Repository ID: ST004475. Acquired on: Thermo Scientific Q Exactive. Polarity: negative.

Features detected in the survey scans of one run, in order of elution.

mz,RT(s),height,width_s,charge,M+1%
137.072,176,3.1e4,10,-,-
141.030,176,3.0e4,15,-,-
136.862,176,1.6e5,30,-,-
218.206,176,1.1e5,8,-,-
245.103,176,1.0e5,43,-,-
282.102,176,1.0e5,9,-,-
285.086,176,6.6e4,10,-,-
216.088,176,6.4e4,11,-,-
215.051,176,4.1e4,27,-,-
123.045,176,3.5e4,26,-,-
279.233,176,3.0e4,8,-,-
99.020,176,3.0e4,20,-,-
88.040,177,1.7e5,17,-,-
295.050,177,5.2e4,7,-,-
158.061,177,4.8e4,11,-,-
165.069,177,4.6e4,9,-,-
156.067,177,3.4e4,29,-,-
216.041,177,3.3e4,8,-,-
78.919,177,3.1e4,8,-,-
116.051,178,9.8e4,6,-,-
144.067,178,7.2e4,34,-,-
118.066,178,4.3e4,9,-,-
299.150,178,3.3e4,17,-,-
349.187,178,3.2e4,15,-,-
162.056,178,1.3e5,12,-,-
144.045,178,1.0e5,15,-,-
181.966,178,9.4e4,5,-,-
83.001,178,6.5e4,37,-,-
102.020,178,6.2e4,39,-,-
322.077,178,5.2e4,10,-,-
120.987,178,4.4e4,45,-,-
191.092,178,4.2e4,26,-,-
303.029,178,3.6e4,9,-,-
139.015,178,3.4e4,18,-,-
158.127,178,3.2e4,11,-,-
141.070,179,2.4e5,12,-,-
253.031,179,9.6e4,22,-,-
125.036,179,3.2e4,9,-,-
229.144,179,3.6e4,20,-,-
375.202,179,3.1e4,5,-,-
